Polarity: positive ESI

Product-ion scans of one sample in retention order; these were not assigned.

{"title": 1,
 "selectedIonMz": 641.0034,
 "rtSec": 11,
 "peakList": [[602.018,100]]}

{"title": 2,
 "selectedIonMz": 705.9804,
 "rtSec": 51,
 "peakList": [[582.033,5],[602.023,12],[622.026,6],[644.009,100],[645.002,16],[705.984,26]]}

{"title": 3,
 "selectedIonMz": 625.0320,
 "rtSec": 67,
 "peakList": [[393.971,2],[455.988,2],[475.994,2],[477.990,5],[540.007,11],[558.017,4],[622.029,100],[623.031,17]]}

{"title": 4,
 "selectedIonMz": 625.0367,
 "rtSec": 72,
 "peakList": [[393.972,2],[455.988,2],[475.994,3],[477.990,4],[540.006,11],[558.017,4],[622.029,100],[623.031,18]]}

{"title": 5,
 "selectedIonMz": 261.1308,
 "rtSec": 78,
 "peakList": [[131.002,14],[149.013,7],[261.132,100]]}

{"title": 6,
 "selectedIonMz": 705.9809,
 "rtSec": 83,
 "peakList": [[602.025,12],[622.029,7],[644.012,100],[645.020,11],[685.956,5],[705.983,19]]}

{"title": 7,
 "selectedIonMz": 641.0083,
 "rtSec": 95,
 "peakList": [[517.999,28],[602.023,100],[603.030,23]]}

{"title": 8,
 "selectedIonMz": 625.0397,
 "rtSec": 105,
 "peakList": [[393.970,2],[455.987,2],[475.993,2],[477.989,4],[540.006,11],[558.017,4],[622.029,100],[623.032,18]]}

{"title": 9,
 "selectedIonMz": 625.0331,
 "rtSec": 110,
 "peakList": [[393.972,2],[455.988,2],[475.996,3],[477.989,4],[540.006,11],[558.017,4],[622.029,100],[623.032,17]]}

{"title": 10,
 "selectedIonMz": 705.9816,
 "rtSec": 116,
 "peakList": [[582.032,5],[602.017,22],[644.007,100],[645.009,18],[685.969,12],[703.300,7],[705.983,39]]}

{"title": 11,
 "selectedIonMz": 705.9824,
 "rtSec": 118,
 "peakList": [[84.961,6],[582.013,6],[602.017,17],[622.028,7],[644.011,100],[645.010,14],[703.296,7],[705.987,26]]}

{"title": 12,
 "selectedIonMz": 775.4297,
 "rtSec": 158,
 "peakList": [[775.429,100]]}

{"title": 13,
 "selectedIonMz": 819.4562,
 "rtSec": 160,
 "peakList": [[819.456,100]]}

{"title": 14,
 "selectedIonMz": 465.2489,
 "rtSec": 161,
 "peakList": [[89.060,2],[133.086,1],[189.042,1],[207.054,1],[233.070,1],[251.083,1],[261.130,1],[277.099,1],[305.158,1],[307.106,1],[317.157,1],[321.120,1],[349.185,2],[361.182,1],[393.210,2],[405.208,2],[437.236,1],[440.227,2],[440.728,2],[441.231,1],[449.236,2],[450.240,1],[462.240,14],[462.742,9],[463.243,3],[463.741,1],[465.248,100]]}

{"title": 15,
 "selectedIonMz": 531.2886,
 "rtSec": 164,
 "peakList": [[87.045,1],[89.060,5],[101.059,1],[133.086,5],[145.086,1],[177.113,2],[233.071,1],[349.182,1],[393.211,1],[405.208,1],[437.235,1],[481.266,1],[493.259,1],[506.265,1],[525.285,1],[528.279,7],[528.780,4],[529.281,2],[531.288,100]]}

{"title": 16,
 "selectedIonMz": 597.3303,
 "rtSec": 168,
 "peakList": [[89.060,4],[133.088,15],[147.116,4],[151.042,5],[271.100,5],[305.153,5],[343.156,10],[344.156,7],[347.144,4],[383.158,5],[465.174,4],[533.615,4],[572.640,4],[572.984,5],[594.328,10],[595.166,4],[595.266,5],[595.340,17],[597.327,100]]}

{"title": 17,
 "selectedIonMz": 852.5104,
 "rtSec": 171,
 "peakList": [[89.061,1],[110.074,1],[133.086,1],[204.096,1],[233.085,1],[375.203,1],[850.491,1],[850.965,1],[852.510,100]]}

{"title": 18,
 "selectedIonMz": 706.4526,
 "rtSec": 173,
 "peakList": [[151.039,5],[180.102,2],[209.081,2],[311.083,11],[333.064,97],[333.160,2],[334.065,16],[335.058,6],[355.046,8],[395.173,2],[395.206,2],[399.197,3],[499.038,2],[644.013,3],[659.106,3],[703.349,2],[706.450,100]]}

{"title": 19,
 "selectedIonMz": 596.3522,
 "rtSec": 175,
 "peakList": [[166.087,3],[180.101,2],[271.143,3],[285.159,3],[343.165,42],[344.173,100],[345.178,52],[346.182,9],[468.249,16],[469.254,16],[470.265,41],[471.268,12],[472.274,2],[593.330,27],[594.332,16],[596.350,9]]}

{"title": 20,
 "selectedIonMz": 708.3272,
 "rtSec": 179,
 "peakList": [[137.061,6],[147.045,3],[151.040,37],[152.044,3],[359.130,2],[368.156,4],[396.182,17],[397.187,6],[410.196,25],[411.202,5],[439.214,2],[467.258,6],[468.260,2],[499.172,2],[611.275,11],[612.283,7],[613.289,100],[614.295,43],[615.299,10],[706.263,3],[706.336,3],[706.447,3],[708.330,25]]}

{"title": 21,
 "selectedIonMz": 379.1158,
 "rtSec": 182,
 "peakList": [[81.071,5],[84.081,5],[102.092,12],[123.119,12],[183.116,5],[202.109,11],[203.115,5],[219.099,5],[283.083,5],[339.089,5],[345.209,7],[346.068,11],[347.072,7],[377.116,11],[377.189,6],[379.115,100]]}

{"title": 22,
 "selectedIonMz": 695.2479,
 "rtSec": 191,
 "peakList": [[137.059,18],[151.039,100],[151.076,3],[152.043,12],[163.039,3],[175.076,4],[193.051,4],[203.071,2],[211.060,4],[259.097,11],[260.102,2],[277.085,4],[293.081,3],[297.113,2],[307.100,2],[309.114,5],[321.109,3],[335.125,2],[337.106,4],[339.123,3],[347.126,2],[361.140,2],[377.137,2],[471.146,13],[472.146,5],[481.165,3],[482.170,3],[483.178,4],[499.176,4],[507.180,2],[525.193,2]]}

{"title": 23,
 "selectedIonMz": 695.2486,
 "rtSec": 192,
 "peakList": [[137.059,13],[151.039,100],[152.043,12],[187.077,2],[189.059,2],[193.050,3],[203.068,2],[205.049,2],[211.059,3],[259.094,7],[277.084,5],[280.119,2],[293.078,2],[297.114,3],[309.111,5],[321.111,3],[335.129,3],[337.104,3],[339.121,3],[347.126,4],[483.171,2]]}

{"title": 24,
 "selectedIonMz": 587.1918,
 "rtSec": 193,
 "peakList": [[131.049,4],[137.060,23],[147.045,5],[151.040,100],[152.043,12],[175.040,15],[189.053,6],[199.038,7],[231.066,17],[255.104,5],[257.081,10],[259.096,5],[265.086,5],[281.081,4],[283.096,8],[291.105,4],[293.082,6],[297.113,12],[311.091,5],[321.112,10],[323.124,5],[339.086,10],[340.089,4],[341.105,7],[371.126,4],[389.134,5],[401.135,5],[417.133,8],[429.132,8],[445.131,5],[463.139,14],[464.217,4],[465.229,4],[553.183,5],[558.014,4],[587.191,7]]}

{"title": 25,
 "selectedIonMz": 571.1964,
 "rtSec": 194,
 "peakList": [[131.047,6],[137.061,27],[147.042,14],[151.039,100],[152.042,7],[189.086,6],[203.073,6],[203.106,8],[231.065,11],[257.078,8],[283.098,7],[294.084,8],[295.089,7],[297.113,6],[298.113,7],[307.099,8],[315.102,6],[321.110,33],[323.093,15],[356.148,7],[357.075,10],[375.120,8],[383.125,7],[391.133,8],[401.134,9],[410.188,8],[427.225,25],[429.135,12],[507.187,7],[521.153,8],[525.206,8],[553.182,10],[554.187,7],[569.169,6],[569.218,7],[569.311,10]]}

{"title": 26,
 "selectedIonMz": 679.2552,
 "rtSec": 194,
 "peakList": [[131.048,4],[137.022,5],[137.060,24],[151.039,100],[152.043,15],[177.090,5],[189.054,5],[203.109,5],[205.086,22],[233.081,8],[259.097,13],[277.089,6],[279.095,5],[283.098,10],[285.111,7],[293.082,6],[307.099,10],[308.102,16],[309.109,6],[311.089,5],[311.131,6],[313.110,5],[319.105,6],[321.110,7],[323.125,9],[326.114,12],[337.105,5],[339.088,4],[339.123,26],[340.131,5],[341.139,16],[351.124,6],[369.134,7],[370.134,4],[537.191,5],[555.219,6]]}

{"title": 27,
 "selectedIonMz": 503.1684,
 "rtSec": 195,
 "peakList": [[140.066,5],[147.044,5],[147.119,5],[151.040,18],[233.083,5],[307.100,5],[411.186,5],[459.203,5],[459.310,5],[501.119,7],[501.283,6],[503.167,100]]}

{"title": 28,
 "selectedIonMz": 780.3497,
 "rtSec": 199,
 "peakList": [[147.045,17],[151.038,13],[208.097,29],[209.101,4],[279.172,3],[325.111,3],[410.196,6],[467.259,4],[616.304,18],[617.311,8],[632.295,8],[633.293,7],[634.311,100],[635.315,38],[636.316,8],[749.219,3],[777.294,5],[778.290,6],[780.348,7]]}

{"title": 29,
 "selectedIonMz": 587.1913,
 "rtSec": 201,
 "peakList": [[151.039,100],[152.043,8],[195.081,6],[223.075,3],[227.107,4],[240.078,3],[255.102,20],[256.105,5],[283.097,25],[284.101,5],[389.142,2],[407.150,12],[408.156,3],[584.162,3]]}

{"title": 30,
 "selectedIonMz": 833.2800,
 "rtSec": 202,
 "peakList": [[137.060,5],[151.039,100],[152.044,8],[153.054,14],[154.056,2],[259.096,7],[325.108,3],[326.109,2],[327.090,4],[339.119,2],[391.119,3],[392.126,2],[497.153,3],[498.166,2],[513.204,3],[515.172,3],[555.158,3],[663.223,4],[681.231,20],[682.235,7],[683.244,2],[693.240,2],[815.269,3]]}

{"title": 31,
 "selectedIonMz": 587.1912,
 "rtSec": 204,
 "peakList": [[137.061,7],[151.039,100],[152.043,13],[167.089,2],[189.055,3],[195.081,3],[203.116,3],[223.075,2],[224.082,3],[227.105,5],[231.066,3],[237.092,2],[240.081,3],[241.083,4],[255.102,24],[256.107,4],[259.096,2],[277.214,2],[281.038,3],[283.097,35],[284.102,9],[343.073,2],[343.168,2],[389.137,9],[407.148,18],[408.159,5],[465.222,2],[557.118,2],[558.017,13],[584.161,2],[585.192,5]]}

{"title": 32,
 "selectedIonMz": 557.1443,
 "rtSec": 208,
 "peakList": [[137.059,4],[151.039,100],[152.043,8],[253.045,3],[255.065,2],[277.089,3],[281.045,26],[282.049,7],[283.062,13],[284.065,3],[359.130,3],[433.090,25],[434.093,8],[554.244,3],[555.164,3],[555.312,3],[557.144,8]]}

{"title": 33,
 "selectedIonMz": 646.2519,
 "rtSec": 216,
 "peakList": [[137.060,17],[151.074,2],[175.076,7],[187.076,14],[188.079,2],[201.091,17],[213.091,2],[233.059,2],[237.092,2],[265.086,5],[277.087,3],[291.103,4],[297.113,100],[298.116,21],[299.125,8],[303.102,5],[307.096,6],[309.113,5],[315.103,2],[317.117,5],[321.112,15],[322.116,4],[323.127,5],[333.112,12],[334.117,3],[335.129,21],[336.132,5],[347.127,7],[349.144,5],[361.145,3],[457.162,2],[469.167,3],[481.164,2],[495.179,3],[507.179,4],[521.196,6]]}

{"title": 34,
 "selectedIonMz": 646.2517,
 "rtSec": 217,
 "peakList": [[137.060,19],[138.063,2],[151.075,3],[175.075,8],[177.090,2],[187.075,16],[201.091,18],[202.094,2],[233.059,2],[237.091,2],[265.086,7],[277.087,4],[291.102,5],[297.112,100],[298.116,19],[299.125,8],[303.102,5],[307.096,5],[309.111,4],[317.118,6],[321.112,14],[322.116,3],[323.128,5],[333.112,12],[334.116,3],[335.128,20],[336.132,4],[347.129,8],[349.143,4],[443.148,2],[457.165,3],[469.166,3],[495.182,3],[507.179,5],[508.187,2],[521.195,6]]}

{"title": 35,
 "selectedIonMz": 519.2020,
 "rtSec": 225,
 "peakList": [[117.068,2],[142.938,3],[145.068,4],[151.040,17],[151.076,3],[152.043,3],[157.060,3],[159.082,3],[173.060,8],[175.075,4],[187.074,5],[189.088,2],[190.065,4],[201.093,4],[205.086,10],[213.097,3],[213.159,2],[233.081,100],[234.086,10],[259.097,6],[277.086,2],[311.130,6],[321.111,2],[333.109,5],[349.141,4],[351.157,2],[355.114,4],[382.154,2],[395.146,3],[431.249,3],[473.194,16],[474.200,5],[517.315,4],[519.200,3]]}

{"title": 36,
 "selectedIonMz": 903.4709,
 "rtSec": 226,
 "peakList": [[147.044,1],[151.038,14],[221.120,2],[339.123,1],[463.149,2],[552.151,1],[622.032,2],[703.235,2],[901.276,2],[901.453,2],[903.472,100]]}

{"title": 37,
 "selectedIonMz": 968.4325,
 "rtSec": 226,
 "peakList": [[147.044,6],[151.039,3],[396.181,20],[397.183,4],[410.199,4],[465.238,8],[466.246,2],[467.250,3],[613.293,7],[614.305,2],[670.345,4],[671.356,2],[816.385,5],[817.394,3],[820.378,12],[821.385,7],[822.397,100],[823.400,54],[824.405,14],[825.403,3],[966.419,3],[968.436,20]]}

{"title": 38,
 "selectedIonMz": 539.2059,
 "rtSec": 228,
 "peakList": [[131.049,7],[137.060,100],[151.038,7],[163.075,14],[175.074,38],[176.078,7],[187.075,19],[191.070,72],[192.073,8],[201.090,17],[217.086,8],[277.085,7],[291.101,8],[303.101,13],[307.096,16],[308.102,6],[313.088,10],[314.091,7],[315.102,11],[316.108,7],[317.117,50],[318.121,16],[321.112,60],[322.115,13],[327.102,7],[333.112,34],[334.117,9],[335.127,28],[336.132,6],[345.112,11],[346.118,6],[347.127,37],[348.130,8],[349.143,26],[359.128,14],[521.195,8]]}

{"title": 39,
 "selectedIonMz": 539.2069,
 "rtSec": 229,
 "peakList": [[131.050,11],[137.061,71],[151.039,14],[163.075,16],[175.076,37],[176.078,8],[187.075,14],[191.071,100],[192.073,8],[201.090,11],[213.092,9],[217.087,12],[289.123,10],[291.100,8],[303.105,15],[307.097,12],[308.103,10],[309.112,9],[313.086,9],[315.099,13],[316.108,8],[317.117,70],[318.123,11],[321.114,54],[322.116,18],[327.101,9],[333.112,36],[334.115,9],[335.127,44],[345.108,8],[347.128,38],[348.128,8],[349.143,30],[350.149,9],[359.128,18],[521.197,9]]}

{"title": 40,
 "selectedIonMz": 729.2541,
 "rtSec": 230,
 "peakList": [[137.064,6],[151.039,100],[152.043,13],[163.033,5],[233.081,4],[241.088,4],[259.097,4],[297.117,4],[307.098,4],[323.086,9],[324.129,4],[349.141,6],[375.120,4],[393.137,6],[419.159,4],[441.129,4],[471.179,4],[499.171,7],[569.176,7],[657.201,5],[685.373,6],[727.314,12]]}
